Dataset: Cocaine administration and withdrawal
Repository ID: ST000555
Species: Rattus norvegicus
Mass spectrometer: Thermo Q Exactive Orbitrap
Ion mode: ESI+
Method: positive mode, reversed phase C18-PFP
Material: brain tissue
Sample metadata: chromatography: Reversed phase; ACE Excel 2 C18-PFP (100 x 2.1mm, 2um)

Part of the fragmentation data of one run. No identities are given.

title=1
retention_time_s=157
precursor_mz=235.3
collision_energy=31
Peak m/z;RA
86.1;100
87.2;4

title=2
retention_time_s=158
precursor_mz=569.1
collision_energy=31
Peak m/z;RA
223.1;100
557.1;15
510.7;14
224.2;13
516.7;9
511.4;9
535.8;8
546.2;7
447.1;6
548.7;5
536.4;4
512.3;3

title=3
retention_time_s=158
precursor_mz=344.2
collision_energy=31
Peak m/z;RA
327.2;100

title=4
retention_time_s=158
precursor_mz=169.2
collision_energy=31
Peak m/z;RA
151.1;100
150.2;28
152.1;4

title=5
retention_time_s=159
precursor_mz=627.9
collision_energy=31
Peak m/z;RA
618.8;100
556.5;53
582.4;43
430.1;37
614.4;36
201.1;28
558.1;27
578.9;27
569.3;20
541.3;17
602.8;16
599.0;14
229.1;14
384.2;13

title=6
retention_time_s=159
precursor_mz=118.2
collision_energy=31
Peak m/z;RA
72.1;100

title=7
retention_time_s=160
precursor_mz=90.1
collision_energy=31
Peak m/z;RA
72.1;100
62.0;79
61.1;6
73.3;5
60.4;4

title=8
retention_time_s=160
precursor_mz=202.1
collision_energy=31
Peak m/z;RA
156.1;100
155.1;29
185.0;10
157.1;6
154.1;5
183.9;3

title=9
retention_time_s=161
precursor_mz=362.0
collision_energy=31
Peak m/z;RA
344.1;100

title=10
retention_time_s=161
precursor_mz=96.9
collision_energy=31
Peak m/z;RA
55.3;100
79.2;36
97.2;20

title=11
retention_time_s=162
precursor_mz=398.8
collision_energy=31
Peak m/z;RA
380.2;100
245.8;72
354.0;71
199.9;68
381.1;57
352.1;53
326.9;38
312.3;36
366.3;30
356.5;30
282.3;28
370.6;28
182.0;27
290.0;25

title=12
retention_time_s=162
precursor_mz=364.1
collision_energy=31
Peak m/z;RA
346.1;100
345.1;53

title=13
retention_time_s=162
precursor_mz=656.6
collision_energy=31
Peak m/z;RA
644.7;100
645.4;59
595.4;37
647.6;25
643.0;15
623.2;15
644.0;12
630.5;10
638.7;8
569.4;7
563.1;7
416.1;6
245.1;6
636.8;6

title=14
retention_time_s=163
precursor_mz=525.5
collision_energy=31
Peak m/z;RA
483.9;100
511.4;69
512.1;27
514.7;27
245.1;22
515.8;18
217.2;11
427.4;10
476.5;8
416.2;8
500.6;8
504.3;5
156.2;4
181.2;4

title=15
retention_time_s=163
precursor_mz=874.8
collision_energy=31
Peak m/z;RA
823.1;100
863.1;93
836.7;59
664.2;44
793.5;40
853.7;32
830.2;31
817.3;26
831.2;24
829.0;20
824.0;19
691.3;18
755.5;17
818.0;16

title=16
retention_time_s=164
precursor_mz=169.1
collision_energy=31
Peak m/z;RA
151.1;100
150.2;35
152.1;20
141.2;3

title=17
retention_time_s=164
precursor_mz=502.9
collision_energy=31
Peak m/z;RA
447.4;100
451.8;74
177.1;27
205.0;21
333.1;13
493.9;9
484.0;7
178.2;3

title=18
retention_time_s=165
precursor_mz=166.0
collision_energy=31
Peak m/z;RA
120.1;100
133.0;56
149.1;53
138.1;45
148.2;18
123.1;14
147.1;11
135.0;11
137.1;11
134.0;10
119.0;7
121.1;6
132.1;4

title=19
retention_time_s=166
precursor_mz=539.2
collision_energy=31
Peak m/z;RA
377.2;100

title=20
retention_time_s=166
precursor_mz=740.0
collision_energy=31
Peak m/z;RA
644.9;100
674.4;86
681.6;38
687.5;20
235.1;20
263.0;18
669.9;18
673.8;10
664.0;10
578.3;8
569.2;8
730.7;6
726.8;6
675.8;6

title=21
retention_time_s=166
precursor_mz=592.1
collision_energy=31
Peak m/z;RA
483.9;100
263.1;34
235.1;30
511.5;30
448.9;25
434.9;11
512.9;11
559.4;11
566.8;10
425.9;8
577.9;8
569.2;7
515.9;7
236.2;7

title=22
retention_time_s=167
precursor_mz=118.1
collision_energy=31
Peak m/z;RA
72.1;100

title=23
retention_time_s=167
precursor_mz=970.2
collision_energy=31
Peak m/z;RA
929.7;100
943.7;96
944.6;65
926.5;60
940.7;58
959.4;52
940.0;44
937.0;38
947.5;36
924.2;27
897.1;22
957.4;22
946.7;20
917.2;20

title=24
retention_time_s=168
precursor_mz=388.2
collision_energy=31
Peak m/z;RA
371.2;100

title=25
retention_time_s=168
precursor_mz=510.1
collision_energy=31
Peak m/z;RA
458.8;100
454.5;73
205.1;25
177.2;23
333.1;15
501.0;10
449.4;5
495.6;5
496.9;3

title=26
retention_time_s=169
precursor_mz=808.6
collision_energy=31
Peak m/z;RA
786.7;100
783.9;56
775.0;39
794.9;36
782.1;30
789.7;30
785.1;29
779.5;28
787.5;27
776.3;26
781.0;25
772.1;24
798.5;20
797.7;19

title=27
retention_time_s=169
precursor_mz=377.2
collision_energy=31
Peak m/z;RA
243.1;100
359.2;14
244.1;12

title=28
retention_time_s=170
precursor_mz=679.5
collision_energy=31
Peak m/z;RA
605.8;100
568.6;25
605.1;21
667.7;18
611.2;14
550.1;13
633.7;11
562.7;10
599.2;10
599.9;8
333.1;7
607.1;5
660.2;4
205.0;4

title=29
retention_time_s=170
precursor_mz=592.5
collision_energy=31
Peak m/z;RA
559.4;100
583.5;41
579.1;29
531.4;24
245.2;17
484.1;9
563.3;9
217.1;9
416.1;7
579.9;5
526.9;5
546.2;4
554.0;4
553.2;4

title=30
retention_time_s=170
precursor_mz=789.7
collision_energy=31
Peak m/z;RA
778.2;100
708.0;70
777.3;61
745.2;41
691.3;31
674.3;29
751.0;29
743.6;26
563.2;22
725.1;22
754.5;19
771.9;19
536.3;19
751.6;17

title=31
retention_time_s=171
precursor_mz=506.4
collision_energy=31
Peak m/z;RA
450.9;100
455.3;84
205.0;31
177.2;30
333.1;17
497.6;12
488.5;6
449.2;5
456.1;4
350.3;4
206.1;4
492.3;4
334.3;4

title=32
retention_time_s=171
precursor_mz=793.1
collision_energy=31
Peak m/z;RA
644.6;100
755.5;92
739.7;88
681.7;57
377.2;49
736.4;38
645.4;37
740.4;36
756.4;28
476.2;23
687.3;23
431.1;23
773.1;19
774.3;15

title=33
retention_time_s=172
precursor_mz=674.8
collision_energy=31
Peak m/z;RA
601.2;100
600.4;55
564.1;39
595.0;38
606.5;24
662.8;24
629.0;23
663.7;16
205.1;10
333.1;10
542.8;9
657.0;9
557.7;8
599.4;6

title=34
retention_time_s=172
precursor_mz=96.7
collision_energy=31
Peak m/z;RA
79.1;100
69.2;72
55.1;58
67.2;13
81.1;6
68.3;5

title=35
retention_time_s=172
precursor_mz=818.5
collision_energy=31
Peak m/z;RA
768.6;100
768.0;92
644.8;84
793.9;78
755.6;67
793.2;43
559.1;35
681.7;25
764.4;25
736.5;24
577.2;21
478.2;21
763.1;20
805.4;16

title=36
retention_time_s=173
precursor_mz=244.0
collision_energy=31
Peak m/z;RA
198.0;100
226.9;8

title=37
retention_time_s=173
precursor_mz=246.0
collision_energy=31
Peak m/z;RA
200.0;100
199.2;12
229.0;9
201.0;5

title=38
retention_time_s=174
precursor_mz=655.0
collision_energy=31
Peak m/z;RA
644.6;100
645.3;36
483.8;19
615.0;14
511.5;12
577.2;12
559.2;11
630.2;9
627.8;8
478.2;6
623.2;6
595.6;6
566.9;5
515.8;5

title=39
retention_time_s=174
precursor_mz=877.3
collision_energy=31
Peak m/z;RA
726.6;100
792.0;89
693.4;78
832.8;54
824.7;50
717.0;50
830.7;45
665.4;40
517.9;38
841.0;37
863.2;34
649.6;33
666.2;23
818.8;23

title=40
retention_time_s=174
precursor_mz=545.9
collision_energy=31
Peak m/z;RA
483.7;100
515.8;98
511.5;96
522.0;60
536.2;59
525.4;48
484.3;39
476.6;39
532.7;36
499.1;24
478.0;22
502.3;22
446.7;20
201.0;18

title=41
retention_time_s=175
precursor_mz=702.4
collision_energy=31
Peak m/z;RA
665.4;100
666.3;56
664.7;36
682.3;22
684.1;20
517.9;13
693.4;10
600.2;9
649.6;9
679.0;7
536.1;7
641.8;6
414.3;6
687.7;5

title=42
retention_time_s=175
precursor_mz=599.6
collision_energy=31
Peak m/z;RA
568.7;100
586.2;39
590.5;31
538.4;23
245.1;15
534.0;9
217.1;7
563.2;7
416.2;6
566.4;5
341.2;4
562.6;3
546.2;3
535.1;3

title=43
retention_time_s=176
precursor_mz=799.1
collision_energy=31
Peak m/z;RA
787.4;100
717.4;74
786.7;57
754.5;41
753.1;34
550.0;29
674.2;27
711.6;27
691.3;22
760.3;19
563.3;19
673.3;19
783.6;18
739.8;15

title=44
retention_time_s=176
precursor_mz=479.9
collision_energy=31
Peak m/z;RA
426.8;100
346.3;68
337.5;23
469.2;14
416.2;11
454.3;9
458.6;9
268.1;8
329.0;7
245.1;7
449.3;6
338.2;6
259.6;5
332.2;5

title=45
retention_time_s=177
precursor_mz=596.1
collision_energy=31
Peak m/z;RA
563.9;100
587.1;68
582.7;44
534.8;36
564.6;29
245.0;22
562.9;13
558.1;12
535.7;10
217.1;9
530.2;9
416.2;8
586.2;7
576.8;7

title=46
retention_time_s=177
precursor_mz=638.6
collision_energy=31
Peak m/z;RA
564.1;100
600.7;44
595.9;27
591.6;27
606.6;21
629.4;17
601.6;16
529.3;12
569.2;11
558.0;11
488.4;9
613.4;9
594.8;9
599.6;8

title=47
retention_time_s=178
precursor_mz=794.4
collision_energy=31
Peak m/z;RA
782.5;100
712.8;53
749.9;31
706.9;28
755.9;27
748.4;24
691.3;20
674.3;17
563.3;14
543.1;13
753.3;13
743.9;12
673.2;12
675.3;11

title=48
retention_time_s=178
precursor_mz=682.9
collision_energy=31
Peak m/z;RA
568.7;100
263.1;49
617.1;49
235.1;47
605.5;44
660.3;31
612.6;20
673.6;18
641.9;14
611.3;14
562.7;11
578.3;10
449.1;10
550.1;10

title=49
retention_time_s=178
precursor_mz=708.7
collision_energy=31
Peak m/z;RA
495.3;100
675.7;70
237.2;69
664.9;54
336.2;48
659.1;36
696.9;31
578.3;28
496.4;24
665.6;21
670.6;19
693.2;16
679.4;16
594.3;16

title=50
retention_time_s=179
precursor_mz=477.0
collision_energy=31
Peak m/z;RA
423.3;100
346.2;59
337.7;23
451.1;11
466.6;9
455.2;9
416.1;9
268.2;8
259.4;8
245.1;7
328.7;5
323.7;5
450.4;5
282.0;5

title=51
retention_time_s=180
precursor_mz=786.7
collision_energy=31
Peak m/z;RA
761.6;100
737.7;69
705.1;67
774.6;63
748.2;51
761.0;36
755.6;34
775.3;34
742.1;27
674.3;26
742.9;26
728.5;25
691.3;23
720.7;22

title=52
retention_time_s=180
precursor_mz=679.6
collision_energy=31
Peak m/z;RA
563.9;100
235.2;69
263.0;59
613.7;46
601.1;40
668.7;36
564.5;31
609.3;29
606.6;27
557.9;26
655.8;25
600.4;22
449.1;20
665.6;18

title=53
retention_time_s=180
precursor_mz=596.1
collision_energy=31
Peak m/z;RA
564.2;100
587.0;42
582.5;39
534.9;29
245.2;23
568.7;19
563.4;19
586.3;18
583.1;15
217.1;11
416.2;10
562.5;9
558.5;8
557.7;8

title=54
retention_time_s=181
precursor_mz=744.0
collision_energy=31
Peak m/z;RA
662.4;100
732.0;64
656.4;38
657.2;32
705.3;28
699.3;25
708.6;25
674.2;25
691.3;23
563.2;19
673.3;18
546.2;17
709.4;15
717.3;14

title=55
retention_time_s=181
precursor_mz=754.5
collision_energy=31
Peak m/z;RA
559.3;100
704.3;97
708.2;56
669.8;32
705.0;32
596.3;27
699.7;24
577.2;23
478.2;22
740.9;20
745.0;17
738.7;16
630.2;15
602.1;15

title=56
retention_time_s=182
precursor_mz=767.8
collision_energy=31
Peak m/z;RA
755.4;100
644.8;74
756.3;48
736.5;46
674.5;34
570.5;31
681.6;28
663.7;27
757.0;22
521.5;22
728.2;20
699.1;19
520.8;19
561.5;18

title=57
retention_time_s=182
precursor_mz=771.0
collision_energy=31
Peak m/z;RA
726.5;100
693.5;43
717.2;25
724.2;13
608.4;13
720.7;8
716.3;5
649.5;5
600.1;4
694.9;4
699.5;4
684.1;4
664.2;4
698.8;4

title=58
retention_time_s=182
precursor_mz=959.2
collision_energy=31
Peak m/z;RA
920.1;100
915.9;54
888.5;51
943.1;45
644.7;44
898.5;42
830.4;41
942.2;36
924.7;35
875.5;34
877.7;33
853.3;33
920.9;32
892.8;31

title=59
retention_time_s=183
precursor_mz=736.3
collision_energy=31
Peak m/z;RA
568.7;100
717.4;72
682.8;69
679.4;58
377.1;49
476.1;34
605.4;31
431.2;26
547.3;21
448.2;20
722.8;19
611.2;17
660.3;14
332.2;14

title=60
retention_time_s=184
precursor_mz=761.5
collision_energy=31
Peak m/z;RA
711.4;100
717.6;51
568.6;46
679.4;33
748.2;24
559.2;24
577.2;20
478.3;18
569.3;17
611.3;15
605.4;14
706.9;12
630.2;12
660.3;11

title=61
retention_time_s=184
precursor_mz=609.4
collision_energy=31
Peak m/z;RA
568.7;100
599.5;33
595.0;27
577.2;20
538.5;18
559.3;17
566.1;13
570.5;13
532.4;11
590.8;11
495.7;11
426.8;9
478.1;8
560.2;8

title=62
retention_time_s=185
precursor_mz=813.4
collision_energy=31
Peak m/z;RA
726.5;100
693.3;40
791.0;27
717.1;26
791.8;25
766.6;21
778.4;20
720.5;9
649.5;7
537.5;6
390.0;6
717.9;6
779.5;5
699.7;4

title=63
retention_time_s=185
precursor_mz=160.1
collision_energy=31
Peak m/z;RA
114.1;100

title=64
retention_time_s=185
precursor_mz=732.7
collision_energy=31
Peak m/z;RA
564.0;100
679.5;82
712.6;64
377.2;54
674.5;48
675.2;36
713.3;32
476.2;30
600.6;28
606.9;26
707.5;23
547.2;21
431.2;21
678.9;20

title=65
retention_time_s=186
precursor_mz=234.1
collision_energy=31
Peak m/z;RA
217.2;100

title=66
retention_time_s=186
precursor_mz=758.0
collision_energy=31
Peak m/z;RA
707.9;100
712.7;55
564.3;53
674.6;31
563.7;25
478.1;24
559.2;23
577.2;22
703.4;18
744.4;17
560.2;17
600.7;15
655.7;14
630.3;13

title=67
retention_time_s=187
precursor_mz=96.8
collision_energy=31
Peak m/z;RA
79.1;100
69.2;85
55.2;52
67.1;8
97.1;7

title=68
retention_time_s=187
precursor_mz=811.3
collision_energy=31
Peak m/z;RA
786.1;100
779.1;99
770.7;98
745.4;97
785.2;95
798.7;84
744.2;80
762.4;78
761.5;77
791.4;76
799.8;75
796.3;74
747.7;72
784.6;67

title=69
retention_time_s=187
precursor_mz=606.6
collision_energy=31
Peak m/z;RA
564.0;100
595.8;30
594.8;29
534.9;24
577.2;23
591.5;17
559.2;17
562.8;13
567.1;11
478.2;10
592.2;10
532.2;9
568.7;9
583.2;8

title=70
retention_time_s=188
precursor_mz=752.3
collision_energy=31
Peak m/z;RA
701.7;100
556.2;99
702.5;60
704.9;42
666.9;38
478.2;36
559.2;36
577.2;31
742.4;30
593.1;28
705.6;24
741.6;23
697.5;23
736.7;19

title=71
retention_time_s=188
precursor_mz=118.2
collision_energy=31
Peak m/z;RA
72.1;100

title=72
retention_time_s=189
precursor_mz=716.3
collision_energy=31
Peak m/z;RA
570.5;100
670.4;71
520.9;64
651.2;50
610.1;44
669.7;42
702.0;40
561.6;38
663.4;36
634.9;35
606.1;33
702.7;30
556.5;29
559.2;29

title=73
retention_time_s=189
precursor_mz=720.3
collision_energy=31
Peak m/z;RA
670.0;100
513.7;78
705.3;47
577.2;38
559.2;32
550.5;29
665.6;29
478.2;27
662.3;25
624.3;21
648.2;21
560.3;18
377.2;16
630.2;16

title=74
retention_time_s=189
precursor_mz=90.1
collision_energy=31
Peak m/z;RA
72.0;100
62.0;71
61.1;13
57.0;6
90.2;4
58.1;4
73.0;4

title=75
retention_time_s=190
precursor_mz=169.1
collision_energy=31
Peak m/z;RA
151.1;100
150.2;65
137.1;6
141.2;5

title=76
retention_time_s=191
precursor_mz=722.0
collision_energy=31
Peak m/z;RA
570.5;100
679.6;57
617.2;44
679.0;41
520.7;37
660.4;37
663.5;36
711.6;29
562.0;28
556.5;27
605.6;26
680.4;25
606.3;24
642.0;23

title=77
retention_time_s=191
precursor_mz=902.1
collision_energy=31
Peak m/z;RA
852.3;100
853.4;21
877.6;11
717.5;9
855.4;9
843.6;9
763.5;7
878.6;7
816.6;6
829.8;6
822.2;6
843.0;6
822.9;6
867.9;6

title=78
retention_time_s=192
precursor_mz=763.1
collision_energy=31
Peak m/z;RA
724.0;100
691.3;24
690.6;15
714.7;6
686.4;5
718.1;4

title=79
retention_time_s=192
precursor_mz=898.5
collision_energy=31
Peak m/z;RA
845.3;100
846.1;22
878.6;14
817.8;14
563.6;10
749.8;9
521.0;8
836.3;8
811.8;8
600.7;8
850.8;8
877.7;8
859.4;8
846.7;7

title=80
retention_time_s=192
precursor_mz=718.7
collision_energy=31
Peak m/z;RA
674.7;100
570.3;53
520.8;40
613.6;35
706.7;32
606.6;30
707.5;29
571.0;26
655.9;25
638.4;25
561.7;25
663.5;21
512.0;20
563.6;20

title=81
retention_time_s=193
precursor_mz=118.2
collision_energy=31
Peak m/z;RA
72.1;100

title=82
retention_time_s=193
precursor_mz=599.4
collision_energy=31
Peak m/z;RA
564.0;100
562.8;24
576.8;19
570.4;17
520.7;14
568.6;10
561.7;10
542.9;9
571.0;8
582.7;8
521.7;8
534.8;6
585.9;6
492.0;6

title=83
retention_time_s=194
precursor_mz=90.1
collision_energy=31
Peak m/z;RA
72.1;100
61.9;98
60.3;6
57.1;4

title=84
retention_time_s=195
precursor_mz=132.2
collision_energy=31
Peak m/z;RA
86.2;100

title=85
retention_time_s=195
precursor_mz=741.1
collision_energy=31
Peak m/z;RA
682.6;100
673.4;59
677.3;58
669.1;49
668.4;48
674.1;45
632.8;41
624.0;32
515.3;26
660.6;22
548.2;21
633.5;19
687.3;19
618.8;18

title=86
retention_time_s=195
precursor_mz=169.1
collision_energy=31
Peak m/z;RA
151.1;100
150.2;69
141.1;6
137.1;5

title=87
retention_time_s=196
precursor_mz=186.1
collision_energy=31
Peak m/z;RA
167.1;100
169.1;98
110.1;83
168.3;61
123.2;23
157.1;18
170.1;18
140.1;16
139.1;15
151.2;15
111.1;14
149.1;9
154.1;9
143.1;9

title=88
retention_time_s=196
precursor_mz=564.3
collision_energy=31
Peak m/z;RA
547.2;100

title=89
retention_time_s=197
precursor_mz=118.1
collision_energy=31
Peak m/z;RA
72.1;100

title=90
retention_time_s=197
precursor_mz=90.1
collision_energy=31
Peak m/z;RA
72.0;100
61.4;49
62.2;44
57.0;9
73.2;7
90.1;4

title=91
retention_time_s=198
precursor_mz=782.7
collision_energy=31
Peak m/z;RA
724.0;100
674.2;26
686.4;25
674.9;18
599.3;12
687.4;7
569.3;4
616.2;3
